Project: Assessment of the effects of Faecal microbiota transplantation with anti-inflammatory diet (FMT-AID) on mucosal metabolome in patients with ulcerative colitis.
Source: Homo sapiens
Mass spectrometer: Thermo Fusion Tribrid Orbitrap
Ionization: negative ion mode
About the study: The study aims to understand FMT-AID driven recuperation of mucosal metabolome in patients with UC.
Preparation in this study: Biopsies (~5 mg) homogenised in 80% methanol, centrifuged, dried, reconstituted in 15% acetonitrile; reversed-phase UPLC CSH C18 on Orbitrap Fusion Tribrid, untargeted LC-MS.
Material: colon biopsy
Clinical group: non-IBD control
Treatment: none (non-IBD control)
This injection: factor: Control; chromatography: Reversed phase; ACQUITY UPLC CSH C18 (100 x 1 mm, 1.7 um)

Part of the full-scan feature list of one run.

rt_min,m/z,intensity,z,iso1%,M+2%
11.97,328.881,3.2e4,-,-,-
11.97,146.901,2.7e4,-,-,-
11.97,334.898,2.3e4,-,-,-
11.97,130.947,2.3e4,-,-,-
11.97,130.946,2.1e4,-,-,-
11.97,330.899,1.7e4,-,-,-
11.97,159.947,1.6e4,-,-,-
11.97,396.868,1.5e4,-,-,-
11.97,447.144,1.3e4,-,-,-
11.97,332.876,1.2e4,-,-,-
12.00,154.933,8.6e4,-,-,-
12.00,178.865,8.4e4,-,-,-
12.00,136.872,7.6e4,-,-,-
12.00,117.919,7.5e4,-,-,-
12.00,266.910,5.7e4,-,-,-
12.00,200.920,5.5e4,-,-,-
12.00,156.930,4.9e4,-,-,-
12.00,188.894,4.6e4,-,-,-
12.00,202.918,3.8e4,-,-,-
12.00,158.928,3.7e4,-,-,-
12.00,172.991,3.3e4,-,-,-
12.00,182.859,3.0e4,-,-,-
12.00,182.861,2.9e4,-,-,-
12.00,138.869,2.6e4,-,-,-
12.00,91.013,2.5e4,-,-,-
12.00,258.878,2.4e4,-,-,-
12.00,138.871,2.4e4,-,-,-
12.00,148.939,2.3e4,-,-,-
12.00,256.881,2.2e4,-,-,-
12.00,270.906,2.1e4,-,-,-
12.00,184.858,2.1e4,-,-,-
12.00,367.159,2.1e4,-,-,-
12.00,112.940,1.9e4,-,-,-
12.00,192.890,1.9e4,-,-,-
12.00,330.878,1.9e4,-,-,-
12.00,402.885,1.8e4,-,-,-
12.00,114.939,1.4e4,-,-,-
12.00,336.895,1.3e4,-,-,-
12.00,176.826,1.2e4,-,-,-
12.00,369.174,1.1e4,-,-,-
12.00,324.869,1.0e4,-,-,-
12.00,338.893,8.2e3,-,-,-
12.03,172.832,3.6e4,-,-,-
12.03,132.948,2.4e4,-,-,-
12.03,259.934,2.1e4,-,-,-
12.03,140.868,1.6e4,-,-,-
12.03,100.922,1.5e4,-,-,-
12.03,115.907,1.3e4,-,-,-
12.03,115.924,1.3e4,-,-,-
12.03,124.894,8.8e3,-,-,-
12.06,172.830,7.6e4,1,12,45
12.06,260.902,3.8e4,-,-,-
12.06,117.925,2.2e4,-,-,-
12.06,328.890,2.0e4,-,-,-
12.06,316.135,1.3e4,-,-,-
12.06,247.065,1.2e4,-,-,-
12.06,218.972,1.1e4,-,-,-
12.06,83.931,1.0e4,-,-,-
12.06,279.233,9.9e3,-,-,-
12.06,209.919,9.6e3,-,-,-
12.09,154.974,5.9e4,-,-,-
12.09,231.052,5.5e4,-,-,-
12.09,244.972,5.2e4,-,-,-
12.09,328.904,4.3e4,-,-,-
12.09,166.994,3.3e4,-,-,-
12.09,224.062,2.7e4,-,-,-
12.09,262.912,2.2e4,-,-,-
12.09,294.954,2.0e4,-,-,-
12.09,262.070,1.5e4,-,-,-
12.09,570.847,1.4e4,-,-,-
12.09,250.888,1.1e4,-,-,-
12.09,396.877,1.0e4,-,-,-
12.09,271.228,1.0e4,-,-,-
12.09,130.948,1.0e4,-,-,-
12.09,464.879,9.2e3,-,-,-
12.09,263.013,9.0e3,-,-,-
12.09,254.054,8.9e3,-,-,-
12.09,256.992,8.4e3,-,-,-
12.09,482.878,7.8e3,-,-,-
12.12,152.978,8.8e4,-,-,-
12.12,440.889,6.7e4,-,-,-
12.12,191.946,5.5e4,-,-,-
12.12,185.038,3.5e4,-,-,-
12.12,238.078,2.6e4,-,-,-
12.12,287.612,2.6e4,-,-,-
12.12,396.891,2.2e4,-,-,-
12.12,458.862,2.0e4,-,-,-
12.12,245.565,1.8e4,-,-,-
12.12,294.885,1.5e4,-,-,-
12.12,246.062,1.5e4,-,-,-
12.12,233.067,1.4e4,-,-,-
12.12,216.977,1.3e4,-,-,-
12.12,414.890,1.3e4,-,-,-
12.12,362.873,1.2e4,-,-,-
12.12,266.538,1.2e4,-,-,-
12.12,101.941,1.2e4,-,-,-
12.12,126.979,1.1e4,-,-,-
12.12,314.055,1.1e4,-,-,-
12.12,430.860,1.0e4,-,-,-
12.12,236.026,1.0e4,-,-,-
12.12,395.909,1.0e4,-,-,-
12.12,181.977,9.8e3,-,-,-
12.12,318.875,8.7e3,-,-,-
12.12,138.890,8.0e3,-,-,-
12.15,246.075,6.4e4,2,24,-
12.15,198.932,5.2e4,-,-,-
12.15,192.993,4.9e4,-,-,-
12.15,315.127,3.6e4,2,37,-
12.15,270.971,3.1e4,-,-,-
12.15,242.976,3.0e4,-,-,-
12.15,233.057,2.5e4,-,-,-
12.15,204.957,2.3e4,-,-,-
12.15,266.018,2.3e4,-,-,-
12.15,266.053,1.4e4,-,-,-
12.15,254.073,1.3e4,-,-,-
12.15,644.852,1.2e4,-,-,-
12.15,526.849,1.2e4,-,-,-
12.15,323.125,1.2e4,-,-,-
12.15,327.921,1.1e4,-,-,-
12.15,257.919,1.0e4,-,-,-
12.15,208.922,9.9e3,-,-,-
12.15,130.961,9.9e3,-,-,-
12.15,115.935,9.9e3,-,-,-
12.15,203.995,9.3e3,-,-,-
12.15,336.856,9.2e3,-,-,-
12.18,446.906,5.5e4,-,-,-
12.18,267.044,5.3e4,2,27,-
12.18,508.876,3.8e4,-,-,-
12.18,368.890,3.5e4,-,-,-
12.18,514.894,2.9e4,-,-,-
12.18,306.919,2.9e4,-,-,-
12.18,240.075,1.7e4,-,-,-
12.18,374.907,1.5e4,-,-,-
12.18,142.929,1.5e4,-,-,-
12.18,231.553,1.4e4,-,-,-
12.18,266.919,1.3e4,-,-,-
12.18,299.924,1.2e4,-,-,-
12.18,498.848,1.1e4,-,-,-
12.18,243.890,1.0e4,-,-,-
12.18,197.963,9.9e3,-,-,-
12.18,184.950,9.5e3,-,-,-
12.18,334.907,9.4e3,-,-,-
12.18,252.573,8.8e3,-,-,-
12.18,264.935,8.1e3,-,-,-
12.21,320.953,1.5e4,-,-,-
12.21,248.073,1.3e4,-,-,-
12.21,182.900,1.3e4,-,-,-
12.21,251.031,1.3e4,-,-,-
12.21,582.881,1.3e4,-,-,-
12.21,259.010,1.2e4,-,-,-
12.21,504.865,1.1e4,-,-,-
12.21,164.998,1.1e4,-,-,-
12.21,442.894,1.0e4,-,-,-
12.21,296.617,9.2e3,-,-,-
12.21,159.979,8.4e3,-,-,-
12.21,249.964,7.8e3,-,-,-
12.24,266.036,5.0e4,-,-,-
12.24,576.864,2.7e4,-,-,-
12.24,280.938,1.7e4,-,-,-
12.24,202.961,1.4e4,-,-,-
12.24,308.916,1.3e4,-,-,-
12.24,282.029,9.5e3,-,-,-
12.24,520.910,8.7e3,-,-,-
12.24,162.934,8.3e3,-,-,-
12.27,300.902,4.5e4,-,-,-
12.27,234.912,2.1e4,-,-,-
12.27,188.903,1.8e4,-,-,-
12.27,240.929,1.4e4,-,-,-
12.27,370.887,1.3e4,-,-,-
12.27,339.878,1.2e4,-,-,-
12.27,216.922,9.6e3,-,-,-
12.27,244.948,8.0e3,-,-,-
12.27,386.862,6.9e3,-,-,-
12.30,215.922,8.9e4,-,-,-
12.30,232.915,5.9e4,-,-,-
12.30,256.955,5.6e4,-,-,-
12.30,238.932,3.6e4,-,-,-
12.30,121.944,3.1e4,-,-,-
12.30,452.923,1.7e4,-,-,-
12.30,284.878,1.6e4,-,-,-
12.30,253.919,1.4e4,-,-,-
12.30,136.863,1.2e4,-,-,-
12.30,349.907,1.0e4,-,-,-
12.33,228.960,3.3e4,-,-,-
12.33,91.013,2.9e4,-,-,-
12.33,185.911,2.4e4,-,-,-
12.33,150.983,2.2e4,-,-,-
12.33,258.021,1.8e4,-,-,-
12.33,115.923,1.1e4,-,-,-
12.33,177.903,8.8e3,-,-,-
12.33,122.975,8.5e3,-,-,-
12.33,358.861,6.7e3,-,-,-
12.36,166.924,6.0e4,-,-,-
12.36,436.877,2.2e4,-,-,-
12.36,306.938,2.0e4,-,-,-
12.36,329.849,1.2e4,-,-,-
12.36,100.935,1.2e4,-,-,-
12.36,115.923,1.1e4,-,-,-
12.36,222.886,6.9e3,-,-,-
12.39,207.968,2.0e4,-,-,-
